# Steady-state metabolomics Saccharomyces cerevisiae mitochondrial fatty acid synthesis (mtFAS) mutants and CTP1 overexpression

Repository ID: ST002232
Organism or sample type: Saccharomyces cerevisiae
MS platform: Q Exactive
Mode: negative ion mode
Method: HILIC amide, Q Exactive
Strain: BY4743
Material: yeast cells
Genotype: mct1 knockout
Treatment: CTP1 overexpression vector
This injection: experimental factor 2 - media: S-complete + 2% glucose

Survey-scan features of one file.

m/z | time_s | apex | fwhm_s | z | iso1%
83.025 | 662 | 5.4e6 | 2 | - | -
91.030 | 662 | 7.9e6 | 4 | - | -
186.077 | 662 | 5.4e6 | 3 | - | -
438.071 | 662 | 4.6e6 | 1 | - | -
105.046 | 662 | 4.1e6 | 4 | - | -
92.026 | 662 | 3.4e6 | 4 | - | -
132.057 | 662 | 7.9e6 | 4 | - | -
145.052 | 662 | 6.4e6 | 4 | - | -
120.057 | 662 | 6.0e6 | 4 | - | -
107.037 | 662 | 5.8e6 | 2 | - | -
159.068 | 662 | 4.2e6 | 3 | - | -
107.045 | 662 | 4.0e6 | 3 | - | -
107.025 | 662 | 3.6e6 | 8 | - | -
146.065 | 663 | 3.7e6 | 2 | - | -
113.036 | 663 | 1.1e7 | 3 | - | -
171.068 | 663 | 5.4e6 | 4 | - | -
83.025 | 663 | 4.6e6 | 1 | - | -
157.052 | 663 | 5.9e6 | 7 | 1 | 10
131.037 | 663 | 4.6e6 | 3 | - | -
121.052 | 663 | 4.0e6 | 4 | - | -
90.010 | 663 | 3.6e6 | 1 | - | -
101.025 | 664 | 1.8e7 | 20 | 1 | 5
132.034 | 664 | 1.3e7 | 2 | - | -
112.938 | 664 | 8.3e6 | 3 | - | -
272.089 | 664 | 1.1e7 | 8 | 1 | 16
357.035 | 664 | 5.7e6 | 6 | - | -
254.078 | 664 | 5.0e6 | 9 | 1 | 17
288.066 | 665 | 6.8e6 | 9 | - | -
358.032 | 665 | 4.2e6 | 6 | - | -
438.070 | 665 | 4.2e6 | 1 | - | -
95.025 | 665 | 4.0e6 | 6 | - | -
83.025 | 666 | 4.9e6 | 2 | - | -
95.025 | 666 | 5.8e6 | 12 | - | -
131.051 | 666 | 3.5e6 | 10 | - | -
113.036 | 667 | 2.2e7 | 15 | - | -
155.066 | 667 | 5.0e6 | 16 | - | -
72.009 | 667 | 5.9e6 | 15 | - | -
365.051 | 667 | 5.5e6 | 10 | - | -
134.037 | 667 | 4.2e6 | 4 | - | -
157.052 | 668 | 7.2e6 | 5 | - | -
171.068 | 668 | 6.9e6 | 5 | - | -
121.052 | 668 | 5.2e6 | 6 | - | -
131.037 | 668 | 4.6e6 | 3 | - | -
144.057 | 668 | 4.2e6 | 7 | - | -
175.063 | 668 | 3.4e6 | 6 | - | -
111.020 | 668 | 3.5e6 | 18 | - | -
366.048 | 668 | 3.8e6 | 8 | - | -
163.063 | 668 | 3.7e6 | 5 | - | -
132.057 | 668 | 7.5e6 | 3 | - | -
145.052 | 668 | 6.9e6 | 5 | - | -
107.037 | 668 | 6.7e6 | 5 | - | -
83.025 | 668 | 5.4e6 | 2 | - | -
148.052 | 668 | 4.1e6 | 3 | - | -
136.052 | 668 | 4.1e6 | 10 | - | -
74.025 | 669 | 1.0e7 | 17 | - | -
85.030 | 669 | 6.9e6 | 2 | - | -
131.037 | 670 | 5.6e6 | 4 | - | -
159.068 | 670 | 5.2e6 | 5 | 1 | 8
132.025 | 671 | 4.6e6 | 4 | - | -
113.025 | 671 | 4.1e6 | 3 | - | -
344.017 | 671 | 1.3e7 | 10 | - | -
343.019 | 671 | 1.3e7 | 11 | - | -
474.146 | 671 | 3.8e6 | 4 | 1 | 15
321.985 | 671 | 8.9e6 | 7 | - | -
320.987 | 671 | 6.4e6 | 7 | - | -
287.049 | 671 | 5.1e6 | 8 | - | -
111.009 | 672 | 1.7e7 | 1 | 1 | 6
71.014 | 672 | 1.3e7 | 26 | 1 | 6
89.044 | 672 | 5.6e6 | 20 | - | -
345.014 | 672 | 4.4e6 | 12 | - | -
111.009 | 673 | 9.5e6 | 1 | - | -
132.025 | 673 | 6.8e6 | 4 | - | -
293.099 | 674 | 3.5e6 | 12 | - | -
132.026 | 674 | 7.8e6 | 4 | - | -
113.025 | 675 | 4.3e6 | 13 | - | -
111.009 | 675 | 1.2e7 | 1 | - | -
83.025 | 675 | 4.7e6 | 2 | - | -
101.025 | 676 | 1.0e7 | 2 | - | -
274.961 | 678 | 4.6e6 | 7 | 1 | 12
113.036 | 679 | 1.4e7 | 1 | - | -
83.025 | 679 | 4.1e6 | 1 | - | -
173.009 | 680 | 1.5e7 | 1 | 1 | 9
132.025 | 682 | 8.7e6 | 3 | - | -
134.034 | 682 | 7.2e6 | 3 | - | -
113.036 | 682 | 1.4e7 | 4 | - | -
83.025 | 683 | 5.8e6 | 3 | - | -
432.138 | 683 | 9.0e6 | 4 | - | -
373.061 | 683 | 6.5e6 | 9 | - | -
133.028 | 683 | 4.0e6 | 18 | - | -
148.052 | 684 | 5.0e6 | 2 | - | -
105.046 | 684 | 4.8e6 | 2 | - | -
122.036 | 684 | 3.5e6 | 4 | - | -
91.030 | 684 | 9.9e6 | 1 | 1 | 6
145.052 | 684 | 6.5e6 | 1 | - | -
157.052 | 684 | 6.2e6 | 2 | 1 | 15
120.057 | 684 | 6.1e6 | 2 | - | -
171.068 | 684 | 6.1e6 | 2 | - | -
131.037 | 684 | 6.1e6 | 1 | - | -
159.068 | 684 | 5.6e6 | 2 | - | -
107.037 | 684 | 5.1e6 | 1 | - | -
121.052 | 684 | 4.4e6 | 2 | - | -
144.057 | 684 | 4.3e6 | 1 | - | -
187.063 | 684 | 3.6e6 | 1 | - | -
163.063 | 684 | 3.5e6 | 2 | - | -
173.009 | 685 | 5.4e6 | 2 | - | -
157.026 | 685 | 1.9e7 | 12 | - | -
131.046 | 685 | 8.3e6 | 3 | - | -
316.116 | 685 | 9.4e6 | 12 | 1 | 12
299.101 | 685 | 4.4e6 | 8 | 1 | 13
302.101 | 685 | 3.5e6 | 11 | - | -
307.114 | 685 | 3.4e6 | 14 | - | -
91.030 | 687 | 9.3e6 | 2 | - | -
145.052 | 687 | 6.4e6 | 2 | - | -
120.057 | 687 | 6.1e6 | 2 | - | -
171.068 | 687 | 6.0e6 | 2 | - | -
83.025 | 687 | 6.0e6 | 2 | - | -
157.052 | 687 | 5.7e6 | 2 | - | -
131.037 | 687 | 5.1e6 | 1 | - | -
105.046 | 687 | 5.0e6 | 2 | - | -
131.046 | 688 | 7.1e6 | 5 | 1 | 7
173.009 | 688 | 4.9e6 | 2 | - | -
290.088 | 688 | 2.0e7 | 9 | 1 | 12
218.067 | 689 | 1.5e7 | 9 | 1 | 9
200.056 | 689 | 1.4e7 | 11 | - | -
131.037 | 689 | 6.3e6 | 1 | 1 | 6
144.057 | 689 | 4.6e6 | 1 | - | -
83.025 | 689 | 4.3e6 | 2 | - | -
113.036 | 690 | 8.4e6 | 9 | - | -
444.118 | 690 | 3.6e6 | 8 | 1 | 23
389.035 | 690 | 8.8e6 | 7 | 1 | 16
522.098 | 690 | 4.3e6 | 8 | - | -
120.057 | 691 | 6.8e6 | 4 | 1 | 8
107.045 | 691 | 3.6e6 | 3 | - | -
131.037 | 692 | 6.1e6 | 4 | - | -
107.037 | 692 | 5.0e6 | 6 | 1 | 7
121.052 | 692 | 3.7e6 | 16 | 1 | 6
133.014 | 693 | 1.5e7 | 1 | - | -
131.046 | 693 | 5.4e6 | 1 | - | -
131.037 | 695 | 3.6e6 | 1 | - | -
131.047 | 695 | 4.9e6 | 2 | 1 | 6
83.025 | 697 | 5.8e6 | 3 | - | -
136.052 | 697 | 4.7e6 | 17 | - | -
131.037 | 697 | 4.3e6 | 2 | 1 | 6
85.004 | 697 | 3.6e6 | 28 | - | -
155.066 | 698 | 7.6e6 | 5 | - | -
131.046 | 698 | 6.4e6 | 6 | - | -
496.178 | 698 | 3.4e6 | 3 | - | -
83.025 | 698 | 5.7e6 | 2 | - | -
131.037 | 698 | 4.3e6 | 2 | - | -
169.986 | 699 | 4.3e6 | 13 | - | -
184.002 | 699 | 7.7e6 | 13 | - | -
310.969 | 701 | 4.1e6 | 11 | - | -
267.963 | 701 | 7.1e6 | 11 | 1 | 7
214.049 | 701 | 5.2e6 | 9 | - | -
281.108 | 702 | 4.6e6 | 2 | - | -
251.097 | 702 | 3.8e6 | 2 | - | -
132.057 | 703 | 1.0e7 | 4 | 1 | 8
120.057 | 703 | 7.2e6 | 4 | - | -
148.052 | 703 | 5.6e6 | 10 | - | -
105.046 | 703 | 5.0e6 | 4 | 1 | 8
144.057 | 703 | 4.6e6 | 4 | - | -
159.068 | 703 | 4.5e6 | 5 | - | -
131.037 | 703 | 4.4e6 | 2 | - | -
116.026 | 703 | 3.4e6 | 4 | - | -
281.108 | 704 | 3.4e6 | 1 | - | -
91.030 | 705 | 9.7e6 | 4 | 1 | 7
171.068 | 705 | 8.0e6 | 4 | - | -
157.052 | 705 | 7.3e6 | 4 | 1 | 10
145.052 | 705 | 5.6e6 | 5 | 1 | 9
83.025 | 705 | 5.5e6 | 7 | - | -
134.036 | 705 | 5.5e6 | 7 | - | -
131.037 | 705 | 4.1e6 | 2 | 1 | 8
124.052 | 705 | 3.5e6 | 16 | - | -
147.068 | 705 | 3.5e6 | 11 | - | -
251.097 | 705 | 4.0e6 | 1 | 1 | 18
142.975 | 705 | 7.9e6 | 9 | - | -
352.945 | 705 | 5.2e6 | 4 | 1 | 9
338.109 | 706 | 4.4e6 | 4 | - | -
340.125 | 706 | 1.7e7 | 3 | 1 | 15
250.093 | 706 | 1.6e7 | 3 | - | -
142.051 | 706 | 1.2e7 | 3 | 1 | 6
160.062 | 706 | 6.0e6 | 3 | 1 | 7
220.083 | 706 | 6.0e6 | 3 | - | -
190.072 | 706 | 5.7e6 | 3 | 1 | 10
202.072 | 706 | 5.1e6 | 7 | 1 | 8
281.108 | 706 | 5.1e6 | 1 | 1 | 15
119.035 | 706 | 4.8e6 | 3 | - | -
154.051 | 706 | 4.4e6 | 3 | 1 | 8
232.083 | 706 | 3.7e6 | 3 | - | -
233.086 | 706 | 3.6e6 | 2 | - | -
280.104 | 706 | 3.6e6 | 3 | - | -
263.097 | 707 | 4.6e6 | 2 | - | -
83.025 | 708 | 3.9e6 | 1 | - | -
403.555 | 709 | 5.0e6 | 10 | 1 | 10
330.870 | 710 | 1.7e7 | 13 | 1 | 5
316.854 | 710 | 5.6e6 | 12 | - | -
428.847 | 710 | 3.9e6 | 9 | - | -
232.893 | 711 | 1.4e7 | 23 | 1 | 3
406.772 | 711 | 6.8e6 | 9 | - | -
115.004 | 711 | 4.9e6 | 3 | - | -
504.749 | 711 | 4.1e6 | 9 | - | -
175.036 | 712 | 1.5e7 | 2 | 1 | 6
133.014 | 712 | 1.0e7 | 3 | - | -
438.092 | 712 | 3.5e6 | 10 | - | -
406.066 | 712 | 3.4e6 | 1 | - | -
138.971 | 712 | 1.1e7 | 4 | - | -
107.037 | 712 | 4.6e6 | 4 | - | -
131.037 | 712 | 4.3e6 | 7 | - | -
83.025 | 712 | 3.9e6 | 1 | - | -
116.929 | 713 | 6.3e6 | 3 | - | -
174.938 | 714 | 2.1e7 | 2 | - | -
158.939 | 714 | 5.7e6 | 2 | - | -
176.998 | 714 | 1.7e7 | 1 | - | -
131.037 | 714 | 4.7e6 | 1 | - | -
148.052 | 714 | 4.6e6 | 1 | - | -
159.068 | 714 | 3.5e6 | 1 | - | -
144.057 | 714 | 3.5e6 | 1 | - | -
482.674 | 715 | 9.9e6 | 15 | - | -
310.793 | 715 | 9.2e6 | 21 | - | -
239.077 | 715 | 4.6e6 | 11 | - | -
484.672 | 716 | 4.4e6 | 16 | - | -
79.957 | 717 | 7.8e6 | 6 | - | -
194.937 | 718 | 4.4e6 | 12 | - | -
138.971 | 719 | 1.2e7 | 1 | - | -
83.025 | 719 | 4.4e6 | 1 | - | -
131.037 | 719 | 3.7e6 | 1 | - | -
191.013 | 719 | 3.5e6 | 2 | - | -
174.937 | 719 | 1.2e7 | 2 | - | -
79.957 | 720 | 1.5e7 | 7 | - | -
116.929 | 720 | 4.7e6 | 2 | - | -
132.057 | 720 | 6.9e6 | 1 | - | -
91.030 | 720 | 6.4e6 | 1 | - | -
341.109 | 720 | 1.7e7 | 9 | 1 | 14
477.032 | 721 | 3.9e6 | 7 | 1 | 19
401.130 | 721 | 1.2e7 | 11 | 1 | 17
387.114 | 721 | 5.3e6 | 10 | - | -
263.097 | 721 | 4.6e6 | 11 | - | -
194.937 | 723 | 4.8e6 | 6 | - | -
91.030 | 725 | 5.2e6 | 1 | - | -
270.839 | 726 | 1.5e7 | 18 | - | -
446.715 | 726 | 7.3e6 | 18 | - | -
580.641 | 726 | 6.3e6 | 18 | - | -
582.638 | 726 | 3.7e6 | 16 | - | -
79.957 | 726 | 1.2e7 | 2 | - | -
97.960 | 726 | 1.0e7 | 1 | - | -
444.718 | 727 | 1.9e7 | 19 | - | -
542.686 | 727 | 1.6e7 | 15 | - | -
408.759 | 727 | 8.1e6 | 17 | - | -
544.683 | 727 | 7.5e6 | 16 | - | -
678.608 | 727 | 6.5e6 | 15 | - | -
194.937 | 727 | 4.5e6 | 2 | - | -
194.937 | 728 | 4.4e6 | 2 | - | -
234.880 | 729 | 2.2e7 | 17 | - | -
506.726 | 729 | 1.8e7 | 13 | - | -
642.650 | 729 | 1.6e7 | 12 | - | -
776.576 | 729 | 1.2e7 | 10 | 1 | 8
233.883 | 729 | 4.6e6 | 12 | - | -
912.500 | 729 | 3.6e6 | 8 | - | -
644.648 | 729 | 3.4e6 | 10 | - | -
97.960 | 731 | 1.2e7 | 4 | - | -
79.957 | 732 | 1.8e7 | 8 | - | -
176.998 | 733 | 4.0e6 | 1 | - | -
606.074 | 734 | 1.6e7 | 6 | 1 | 20
176.917 | 735 | 1.0e7 | 9 | - | -
347.059 | 735 | 3.7e6 | 11 | - | -
196.923 | 735 | 2.0e7 | 10 | - | -
97.960 | 735 | 1.2e7 | 2 | - | -
195.927 | 735 | 3.5e6 | 7 | - | -
117.020 | 735 | 5.2e6 | 16 | - | -
176.998 | 736 | 4.5e6 | 1 | - | -
157.026 | 736 | 5.4e6 | 7 | - | -
129.039 | 736 | 4.0e6 | 15 | - | -
79.957 | 737 | 1.5e7 | 1 | - | -
98.959 | 737 | 4.6e6 | 5 | - | -
420.996 | 737 | 1.6e7 | 3 | 1 | 11
392.050 | 737 | 4.6e6 | 4 | 1 | 12
294.083 | 738 | 1.3e7 | 8 | - | -
138.971 | 738 | 7.7e6 | 9 | - | -
176.998 | 738 | 4.2e6 | 4 | - | -
134.047 | 739 | 7.8e6 | 10 | - | -
438.092 | 739 | 1.2e7 | 5 | 1 | 12
439.076 | 739 | 1.2e7 | 6 | 1 | 15
323.028 | 739 | 1.1e7 | 7 | 1 | 12
75.009 | 739 | 5.2e6 | 28 | - | -
113.036 | 739 | 4.4e6 | 8 | - | -
341.109 | 740 | 7.7e6 | 6 | - | -
79.957 | 741 | 5.0e6 | 2 | - | -
236.056 | 741 | 7.3e6 | 34 | 1 | 18
401.130 | 741 | 5.4e6 | 7 | 1 | 20
216.909 | 742 | 1.4e7 | 6 | - | -
130.088 | 742 | 7.4e6 | 8 | - | -
154.062 | 742 | 3.6e6 | 7 | 1 | 10
133.014 | 742 | 7.1e6 | 10 | 1 | 5
130.088 | 743 | 6.7e6 | 5 | - | -
272.000 | 745 | 8.0e6 | 4 | - | -
178.884 | 745 | 5.1e6 | 8 | - | -
237.028 | 746 | 1.1e7 | 6 | 1 | 7
216.919 | 746 | 5.8e6 | 8 | - | -
196.895 | 747 | 4.9e6 | 8 | - | -
760.079 | 747 | 1.3e7 | 4 | 1 | 22
662.102 | 747 | 9.3e6 | 4 | 1 | 29
638.031 | 747 | 3.9e6 | 4 | 1 | 20
130.088 | 749 | 5.8e6 | 1 | - | -
782.060 | 749 | 3.9e6 | 5 | - | -
435.056 | 749 | 3.7e6 | 4 | - | -
198.918 | 750 | 1.5e7 | 5 | - | -
439.086 | 750 | 6.9e6 | 4 | 1 | 22
157.026 | 750 | 6.3e6 | 26 | - | -
232.902 | 750 | 3.6e6 | 7 | - | -
158.926 | 750 | 5.5e6 | 6 | - | -
134.047 | 751 | 1.8e7 | 12 | - | -
194.947 | 751 | 1.2e7 | 3 | - | -
216.928 | 751 | 1.5e7 | 6 | - | -
314.905 | 751 | 6.9e6 | 4 | - | -
125.025 | 751 | 5.6e6 | 3 | - | -
336.887 | 751 | 5.3e6 | 4 | - | -
356.989 | 751 | 3.5e6 | 4 | - | -
178.973 | 752 | 7.9e6 | 8 | - | -
187.025 | 753 | 7.5e6 | 4 | - | -
574.035 | 753 | 5.7e6 | 4 | 1 | 14
558.061 | 753 | 2.0e7 | 4 | 1 | 15
376.101 | 753 | 1.1e7 | 3 | 1 | 14
220.083 | 753 | 9.8e6 | 3 | 1 | 8
600.155 | 753 | 8.9e6 | 2 | 1 | 22
89.025 | 753 | 8.1e6 | 5 | - | -
232.083 | 753 | 7.2e6 | 3 | 1 | 13
520.105 | 753 | 6.8e6 | 2 | 1 | 21
322.114 | 753 | 6.1e6 | 5 | 1 | 13
70.030 | 753 | 5.7e6 | 3 | - | -
280.103 | 753 | 5.6e6 | 3 | 1 | 11
160.062 | 753 | 5.3e6 | 3 | 1 | 7
378.981 | 753 | 5.2e6 | 4 | - | -
460.084 | 753 | 5.1e6 | 3 | 1 | 16
422.128 | 753 | 4.2e6 | 3 | 1 | 17
400.146 | 754 | 1.9e7 | 4 | 1 | 13
337.089 | 754 | 1.5e7 | 3 | 1 | 11
101.025 | 754 | 1.2e7 | 15 | - | -
132.030 | 754 | 9.6e6 | 5 | - | -
141.017 | 754 | 9.4e6 | 3 | - | -
125.025 | 754 | 9.1e6 | 7 | - | -
166.975 | 754 | 8.7e6 | 3 | - | -
111.009 | 754 | 7.5e6 | 1 | - | -
202.072 | 754 | 5.1e6 | 6 | 1 | 12
130.051 | 754 | 3.8e6 | 3 | - | -
119.035 | 754 | 3.4e6 | 7 | - | -
130.088 | 754 | 7.0e6 | 14 | - | -
113.025 | 754 | 1.2e7 | 13 | - | -
71.014 | 754 | 4.6e6 | 10 | - | -
383.131 | 754 | 4.0e6 | 5 | 1 | 20
85.030 | 755 | 8.0e6 | 9 | - | -
143.035 | 755 | 4.7e6 | 7 | - | -
574.035 | 756 | 4.2e6 | 2 | - | -
131.035 | 756 | 4.3e6 | 8 | - | -
520.105 | 756 | 5.2e6 | 2 | - | -
460.084 | 756 | 3.5e6 | 2 | - | -
184.986 | 757 | 1.7e7 | 4 | 1 | 3
173.009 | 757 | 1.6e7 | 2 | 1 | 7
111.009 | 757 | 1.0e7 | 2 | 1 | 6
322.044 | 757 | 7.3e6 | 2 | 1 | 13
275.125 | 757 | 3.6e6 | 4 | 1 | 11
161.046 | 757 | 1.1e7 | 34 | - | -
362.051 | 759 | 1.4e7 | 3 | 1 | 11
289.033 | 759 | 5.4e6 | 3 | 1 | 9
96.973 | 762 | 9.2e6 | 4 | - | -
604.070 | 763 | 8.0e6 | 2 | 1 | 20
141.017 | 764 | 5.1e6 | 2 | - | -
112.012 | 765 | 3.5e6 | 2 | - | -
96.960 | 767 | 2.0e7 | 3 | - | -
191.025 | 767 | 1.0e7 | 1 | - | -
78.959 | 767 | 1.3e7 | 1 | - | -
173.009 | 769 | 1.4e7 | 3 | - | -
87.009 | 769 | 1.2e7 | 2 | - | -
85.030 | 769 | 8.4e6 | 11 | - | -
378.981 | 769 | 7.4e6 | 2 | 1 | 5
519.052 | 769 | 7.2e6 | 2 | 1 | 16
168.999 | 769 | 6.2e6 | 3 | 1 | 12
199.001 | 769 | 4.7e6 | 3 | - | -
141.017 | 769 | 4.6e6 | 3 | 1 | 6
448.004 | 769 | 4.1e6 | 3 | 1 | 12
168.999 | 770 | 5.0e6 | 3 | - | -
112.012 | 770 | 6.8e6 | 4 | - | -
129.020 | 770 | 9.3e6 | 11 | - | -
147.030 | 770 | 3.5e6 | 8 | - | -
275.017 | 771 | 3.6e6 | 4 | - | -
96.960 | 771 | 2.2e7 | 9 | - | -
176.936 | 771 | 5.7e6 | 8 | - | -
402.995 | 772 | 1.3e7 | 3 | 1 | 10
587.134 | 772 | 4.1e6 | 4 | 1 | 24
503.162 | 772 | 3.7e6 | 3 | 1 | 23
272.089 | 774 | 1.2e7 | 4 | 1 | 12
304.061 | 774 | 9.9e6 | 4 | - | -
368.059 | 774 | 9.7e6 | 5 | - | -
306.076 | 774 | 8.8e6 | 5 | - | -
341.079 | 774 | 3.6e6 | 5 | 2 | 36
386.095 | 774 | 3.5e6 | 5 | 2 | 36
306.067 | 775 | 4.0e6 | 2 | 2 | 32
633.128 | 775 | 3.9e6 | 3 | 1 | 23
338.049 | 775 | 6.1e6 | 4 | 1 | 10
427.075 | 775 | 9.5e6 | 4 | - | -
773.198 | 775 | 4.4e6 | 3 | 1 | 31
